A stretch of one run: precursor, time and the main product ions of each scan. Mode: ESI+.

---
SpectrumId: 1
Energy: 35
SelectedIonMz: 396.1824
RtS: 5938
mz: [174.0869,180.0462,207.9432,226.0317,336.4019,337.2675,350.3318,360.1766,377.4220,378.2983]
rel_int: [5,4,2,99,4,4,24,3,35,100]

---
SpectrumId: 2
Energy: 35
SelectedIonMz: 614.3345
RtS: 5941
mz: [269.0627,355.1881,356.1467,357.1408,358.1010,359.1390,415.2843,595.4350,596.5876,597.3834]
rel_int: [20,34,57,100,67,42,14,30,29,43]

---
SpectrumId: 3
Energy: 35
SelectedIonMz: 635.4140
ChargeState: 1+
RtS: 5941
mz: [409.3135,493.4999,494.5164,505.4579,575.6797,576.8079,577.5478,588.6132,616.4933,617.5632]
rel_int: [36,87,21,22,19,16,15,15,100,87]

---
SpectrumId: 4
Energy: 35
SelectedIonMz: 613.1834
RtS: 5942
mz: [267.1515,268.0636,269.0479,281.0784,283.1043,355.1295,356.1819,357.1253,358.1104,594.5602]
rel_int: [11,8,12,7,7,45,50,100,17,6]

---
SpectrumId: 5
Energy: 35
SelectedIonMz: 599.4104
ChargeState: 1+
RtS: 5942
mz: [319.2533,377.3881,411.4414,469.4207,485.1194,541.5995,553.1905,563.5505,580.5981,581.4664]
rel_int: [12,14,13,13,17,15,20,23,60,100]

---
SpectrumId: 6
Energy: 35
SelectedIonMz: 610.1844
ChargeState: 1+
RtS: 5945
mz: [221.1857,251.0726,267.0406,281.1693,285.0043,355.1285,370.9786,576.9799,591.4977]
rel_int: [6,2,16,10,3,100,5,2,2]

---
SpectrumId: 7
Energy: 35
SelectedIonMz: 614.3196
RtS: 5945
mz: [269.0965,355.1520,356.2200,357.0848,358.0888,359.1179,583.5789,595.4710,596.5629,597.4868]
rel_int: [23,46,51,100,83,47,15,44,32,64]

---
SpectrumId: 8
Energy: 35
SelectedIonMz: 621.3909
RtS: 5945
mz: [373.3721,409.3266,410.3890,561.4681,563.4355,584.5345,585.5958,589.3628,602.5292,603.5664]
rel_int: [17,22,26,33,21,16,18,17,100,65]

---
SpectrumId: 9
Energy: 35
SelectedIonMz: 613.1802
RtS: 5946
mz: [221.0759,267.0418,268.0211,269.1283,281.0874,283.1834,355.1387,356.2360,357.1017,358.1210]
rel_int: [7,13,6,14,9,7,62,56,100,18]

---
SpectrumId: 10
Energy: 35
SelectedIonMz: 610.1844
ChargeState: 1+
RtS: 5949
mz: [221.1800,267.0295,281.0922,284.9740,355.1289,371.0215,577.0274,591.4365]
rel_int: [5,20,10,3,100,5,2,3]

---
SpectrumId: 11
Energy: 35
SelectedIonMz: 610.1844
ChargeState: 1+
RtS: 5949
mz: [221.1252,266.9966,268.0193,281.1777,282.1890,284.9522,355.0614,356.0829,371.0126,576.9446]
rel_int: [6,16,5,8,3,3,100,28,5,2]

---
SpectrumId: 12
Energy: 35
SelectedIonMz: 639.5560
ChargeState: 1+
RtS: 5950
mz: [371.4124,387.2264,389.2815,406.9033,563.4949,579.2847,581.5670,611.6266,620.7026,621.5778]
rel_int: [37,21,90,46,15,11,30,26,36,100]

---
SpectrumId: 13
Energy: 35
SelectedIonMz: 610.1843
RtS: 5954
mz: [221.0850,267.0914,281.0943,285.0133,355.1160,371.0266,415.1768,591.4418]
rel_int: [6,18,9,3,100,5,2,3]

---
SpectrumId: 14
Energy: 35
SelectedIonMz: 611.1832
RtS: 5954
mz: [221.0493,266.9988,268.0568,281.0543,284.9199,355.0678,356.1730,370.9482,592.5029,593.4255]
rel_int: [7,17,5,9,3,100,31,5,3,3]

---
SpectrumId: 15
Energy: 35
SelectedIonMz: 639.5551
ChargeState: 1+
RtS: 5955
mz: [369.2760,371.3767,387.3380,389.3027,406.9036,563.4387,581.4529,611.6854,620.6454,621.5736]
rel_int: [10,19,8,54,52,10,26,23,18,100]

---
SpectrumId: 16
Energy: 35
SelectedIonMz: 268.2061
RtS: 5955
mz: [182.0719,183.0335,184.1682,196.1124,197.1260,198.1077,210.0852,211.1518,214.1925,238.1818]
rel_int: [100,27,17,61,37,9,12,8,8,9]

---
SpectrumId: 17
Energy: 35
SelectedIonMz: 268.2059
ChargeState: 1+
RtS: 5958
mz: [129.9950,182.0177,183.0712,184.1624,196.0761,197.0859,198.0386,210.1462,214.2446,238.2220]
rel_int: [7,100,25,14,53,32,10,13,7,7]

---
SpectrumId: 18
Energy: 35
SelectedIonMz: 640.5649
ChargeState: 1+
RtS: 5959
mz: [282.3335,371.3788,389.2648,390.3606,406.2834,407.0383,594.6750,611.5591,621.5775,622.5880]
rel_int: [95,10,75,13,20,50,100,11,57,20]

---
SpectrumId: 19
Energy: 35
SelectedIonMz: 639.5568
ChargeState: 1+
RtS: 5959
mz: [369.3847,371.3501,387.1794,389.2468,406.9709,563.2767,581.6439,611.6044,620.6317,621.5833]
rel_int: [9,20,8,81,54,15,6,21,24,100]

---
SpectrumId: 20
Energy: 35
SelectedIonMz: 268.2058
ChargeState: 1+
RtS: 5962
mz: [170.1566,182.0907,183.0851,184.1058,196.0507,197.1051,198.0719,210.1145,211.1375,238.1191]
rel_int: [7,100,27,16,58,36,12,13,9,8]

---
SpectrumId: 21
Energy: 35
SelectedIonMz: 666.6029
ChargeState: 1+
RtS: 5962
mz: [430.3107,453.2116,527.3433,529.4031,553.8036,568.6796,569.7619,625.7175,649.3381,649.9672]
rel_int: [18,14,15,22,15,17,35,42,100,79]

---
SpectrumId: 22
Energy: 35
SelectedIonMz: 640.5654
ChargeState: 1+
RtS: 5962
mz: [282.2346,387.1800,389.2929,390.3933,406.3566,407.0010,594.7542,611.4894,621.5422,622.5799]
rel_int: [86,11,74,19,10,47,100,10,48,26]

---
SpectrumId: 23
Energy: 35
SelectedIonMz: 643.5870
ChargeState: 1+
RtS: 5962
mz: [283.2307,391.3076,471.4329,504.4688,514.5469,543.5892,544.6134,596.8409,624.6786,625.5883]
rel_int: [35,27,33,26,25,28,31,57,93,100]

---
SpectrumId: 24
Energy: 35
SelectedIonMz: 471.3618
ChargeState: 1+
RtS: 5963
mz: [247.1133,257.2592,317.1614,331.2599,333.2867,345.2644,359.3348,373.3510,443.5210,453.4290]
rel_int: [22,24,24,34,55,27,24,51,40,100]

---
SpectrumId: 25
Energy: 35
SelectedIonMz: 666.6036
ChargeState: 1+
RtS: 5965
mz: [337.0585,391.3197,415.2064,429.4276,457.2799,556.6319,624.7125,625.6109,649.6458,650.7833]
rel_int: [29,41,42,29,36,31,32,55,100,30]

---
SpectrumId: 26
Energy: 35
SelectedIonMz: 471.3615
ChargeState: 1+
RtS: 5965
mz: [233.2305,247.1559,331.2372,333.3515,345.2880,359.3251,373.4177,387.4203,443.4651,453.4901]
rel_int: [31,25,54,60,40,41,62,26,53,100]

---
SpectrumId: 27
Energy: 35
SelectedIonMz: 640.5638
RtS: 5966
mz: [371.4579,387.2975,389.2800,390.3848,406.9019,407.9018,594.6832,611.5709,621.6541,622.6096]
rel_int: [6,10,86,18,67,13,100,7,36,26]

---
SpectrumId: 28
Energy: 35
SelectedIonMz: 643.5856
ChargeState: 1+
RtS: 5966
mz: [471.5020,502.5056,503.5318,504.4887,530.4710,543.6090,544.5529,596.7900,624.6265,625.5931]
rel_int: [54,56,51,44,50,49,70,56,100,91]

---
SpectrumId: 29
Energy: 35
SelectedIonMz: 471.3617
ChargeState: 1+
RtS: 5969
mz: [219.2045,233.0847,247.1439,331.1786,333.3342,345.3513,359.3731,373.4285,443.4276,453.3717]
rel_int: [26,25,23,47,63,44,35,60,56,100]

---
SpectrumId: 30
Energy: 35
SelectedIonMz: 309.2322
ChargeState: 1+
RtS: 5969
mz: [117.9869,144.0552,192.1376,209.1391,210.0929,211.0787,223.1709,224.1328,292.3566,307.2475]
rel_int: [29,7,100,8,10,6,9,6,11,12]

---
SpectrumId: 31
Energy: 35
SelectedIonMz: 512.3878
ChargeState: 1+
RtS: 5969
mz: [372.3773,374.3896,400.4518,453.3702,470.4664,471.5153,482.5079,484.5748,493.7944,494.5166]
rel_int: [32,45,29,26,30,35,44,63,36,100]

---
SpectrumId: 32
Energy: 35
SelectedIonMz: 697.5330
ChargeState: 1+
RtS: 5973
mz: [459.4086,557.5137,558.5463,559.5547,571.5797,585.5580,599.5739,641.5539,669.5849,679.6712]
rel_int: [40,75,61,55,43,41,75,65,91,100]

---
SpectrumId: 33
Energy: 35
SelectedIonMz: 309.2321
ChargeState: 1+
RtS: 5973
mz: [117.9979,192.1325,209.1636,210.0580,211.1107,223.1236,224.1320,268.2147,292.3576,307.2952]
rel_int: [32,100,9,12,7,10,7,9,11,13]

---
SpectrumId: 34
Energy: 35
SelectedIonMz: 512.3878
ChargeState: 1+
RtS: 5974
mz: [373.3459,374.3154,400.4702,470.5027,471.5583,482.4672,484.4836,493.5515,494.5211,495.4888]
rel_int: [25,57,27,29,22,36,85,33,100,23]

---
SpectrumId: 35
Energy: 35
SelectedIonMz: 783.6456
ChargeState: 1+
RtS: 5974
mz: [355.3723,453.4220,531.3969,633.7316,643.6684,644.6713,645.7526,671.6838,685.6995,765.7903]
rel_int: [16,100,26,15,19,22,23,35,23,21]

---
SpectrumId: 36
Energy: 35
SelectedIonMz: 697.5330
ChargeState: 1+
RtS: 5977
mz: [557.5531,558.5256,559.5466,571.5583,598.5295,599.5753,641.6475,669.6618,679.6486,680.6713]
rel_int: [73,74,65,47,35,56,37,71,100,39]

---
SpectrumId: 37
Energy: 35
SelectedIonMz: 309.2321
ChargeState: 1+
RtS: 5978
mz: [118.0307,192.1513,209.1090,210.0794,211.2050,223.1003,224.1967,268.2376,292.3284,307.3145]
rel_int: [28,100,8,11,8,10,9,11,11,11]

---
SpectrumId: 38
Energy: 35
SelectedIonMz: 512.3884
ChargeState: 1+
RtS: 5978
mz: [372.3699,373.3685,374.3082,414.3984,470.5728,471.4229,482.4417,484.5447,494.5513,495.4828]
rel_int: [21,27,38,21,28,23,30,60,100,21]

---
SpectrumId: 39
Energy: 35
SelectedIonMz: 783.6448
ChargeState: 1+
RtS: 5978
mz: [453.4894,455.4851,531.4532,643.6742,644.6566,645.7778,657.6713,671.6573,685.7129,765.8629]
rel_int: [100,18,25,27,27,24,18,35,35,25]

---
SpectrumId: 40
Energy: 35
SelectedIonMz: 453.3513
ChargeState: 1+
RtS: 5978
mz: [217.1914,229.1909,243.1639,257.2313,313.2742,315.3451,327.3765,341.3241,355.3571,369.3751]
rel_int: [25,37,53,46,34,48,40,65,100,58]

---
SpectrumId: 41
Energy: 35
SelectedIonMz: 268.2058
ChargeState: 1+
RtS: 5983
mz: [168.0565,181.9915,183.0594,184.0742,196.0740,197.1381,198.1868,210.1034,211.1551,214.1626]
rel_int: [8,100,27,15,54,35,11,17,9,7]

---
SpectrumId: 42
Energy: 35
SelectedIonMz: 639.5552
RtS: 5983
mz: [249.2477,369.2438,371.3554,387.3394,389.2852,406.2403,406.9440,611.6451,620.6180,621.6008]
rel_int: [6,10,20,11,66,8,36,28,17,100]

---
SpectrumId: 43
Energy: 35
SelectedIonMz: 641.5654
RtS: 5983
mz: [282.2599,389.4026,390.3130,391.4029,406.9648,407.9802,594.6863,595.6595,622.6578,623.6737]
rel_int: [100,10,23,6,11,11,96,20,19,8]

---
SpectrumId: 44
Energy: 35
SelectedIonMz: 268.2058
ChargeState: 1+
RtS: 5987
mz: [130.0170,168.1591,170.1163,182.0585,183.0965,184.1266,196.0688,197.0803,198.1121,210.1065]
rel_int: [7,9,7,100,27,17,59,37,11,13]

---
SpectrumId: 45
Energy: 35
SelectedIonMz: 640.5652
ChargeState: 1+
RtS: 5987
mz: [282.3006,371.3459,388.7380,389.3871,390.3804,407.1393,594.7213,611.6398,621.5657,622.5651]
rel_int: [86,8,9,57,13,40,100,10,39,22]

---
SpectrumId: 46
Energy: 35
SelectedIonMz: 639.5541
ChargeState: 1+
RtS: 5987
mz: [369.4464,371.2658,387.2748,389.2520,407.0320,563.2338,581.4235,611.6125,620.6941,621.6197]
rel_int: [12,22,11,70,39,9,8,27,24,100]

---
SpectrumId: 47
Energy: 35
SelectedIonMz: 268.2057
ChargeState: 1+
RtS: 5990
mz: [130.0523,168.0584,170.1494,182.0186,183.0708,184.1139,196.1284,197.1122,198.1784,210.0641]
rel_int: [8,7,8,100,22,15,52,38,10,16]

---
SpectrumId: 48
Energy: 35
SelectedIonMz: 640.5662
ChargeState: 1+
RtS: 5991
mz: [282.2984,387.2772,389.3426,390.4067,406.8401,407.8636,594.6816,611.5953,621.5853,622.5117]
rel_int: [92,8,53,11,31,9,100,10,36,22]

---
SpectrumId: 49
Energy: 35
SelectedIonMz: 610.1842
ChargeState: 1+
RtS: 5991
mz: [221.1212,266.9957,281.1718,285.0355,355.0558,371.1329,489.0385,549.5463,591.5474,592.6921]
rel_int: [7,18,11,4,100,4,2,2,11,3]

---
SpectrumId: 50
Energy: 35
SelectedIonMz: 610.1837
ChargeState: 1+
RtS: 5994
mz: [221.1093,251.0005,267.0191,281.1420,284.9120,355.0805,371.1254,576.9442,591.4958,592.6832]
rel_int: [5,2,18,7,4,100,4,2,6,3]

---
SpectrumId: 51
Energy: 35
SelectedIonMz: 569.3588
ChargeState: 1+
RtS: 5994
mz: [263.2756,369.2495,377.3607,379.2877,401.2508,405.3950,519.4149,537.4235,550.7121,551.5876]
rel_int: [5,8,6,11,4,7,5,100,9,6]

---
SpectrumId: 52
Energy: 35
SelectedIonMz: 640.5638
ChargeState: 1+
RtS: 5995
mz: [247.2464,369.3047,371.3472,389.2769,390.3001,406.9216,594.6659,611.5801,621.5983,622.5400]
rel_int: [8,10,12,62,14,40,100,13,40,28]

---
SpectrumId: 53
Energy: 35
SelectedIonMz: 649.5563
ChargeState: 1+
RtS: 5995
mz: [323.3731,351.2849,369.4264,575.5235,592.6121,593.3178,613.3701,630.5804,631.5416,632.6973]
rel_int: [12,14,34,100,11,40,13,22,30,11]

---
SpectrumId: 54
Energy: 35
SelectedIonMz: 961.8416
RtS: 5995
mz: [373.2951,390.8266,625.6005,642.3589,642.9920,643.6957,665.9244,887.9340,943.0831,943.7243]
rel_int: [7,2,100,13,35,4,4,18,2,3]

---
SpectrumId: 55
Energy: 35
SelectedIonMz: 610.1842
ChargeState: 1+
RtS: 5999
mz: [221.1096,267.0208,281.0851,284.9465,355.1092,371.0028,415.0872,489.0610,577.1583,591.4753]
rel_int: [6,18,12,4,100,6,3,2,2,4]

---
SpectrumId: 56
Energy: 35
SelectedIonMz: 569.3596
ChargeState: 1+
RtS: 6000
mz: [263.2513,369.3383,377.3450,379.3092,401.3347,405.3969,519.4357,537.4163,550.5561,551.5025]
rel_int: [5,7,5,11,4,8,5,100,6,10]

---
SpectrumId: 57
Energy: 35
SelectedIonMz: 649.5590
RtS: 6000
mz: [311.3276,323.3871,351.2852,369.3777,575.1140,575.7176,592.9117,593.6064,630.5662,631.5492]
rel_int: [13,11,19,35,19,100,34,27,26,51]

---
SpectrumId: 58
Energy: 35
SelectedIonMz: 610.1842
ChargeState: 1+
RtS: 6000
mz: [221.0621,266.9761,268.0327,281.1453,282.0947,284.9534,355.1108,356.1044,371.0202,593.3843]
rel_int: [6,17,3,10,2,3,100,28,5,2]

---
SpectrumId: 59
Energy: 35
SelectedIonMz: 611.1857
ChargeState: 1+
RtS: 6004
mz: [221.0316,267.0261,268.0891,281.0898,282.0800,355.0610,356.0709,371.0486,592.6365,593.5994]
rel_int: [6,18,4,9,2,100,32,5,5,2]

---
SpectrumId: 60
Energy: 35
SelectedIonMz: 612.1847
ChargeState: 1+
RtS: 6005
mz: [221.1292,267.0750,268.0598,269.0992,281.1181,282.1779,355.1647,356.1378,357.0820,593.4570]
rel_int: [8,17,12,6,11,8,92,100,42,8]

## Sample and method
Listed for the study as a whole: Petroselinum crispum, blank sample
Instrument: LTQ-FT (Thermo Fisher Scientific)
Sample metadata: tissue: root; organism: Petroselinum crispum; treatment: cultivation shelf grown
Study: LC-MS analysis of parsley
Accession: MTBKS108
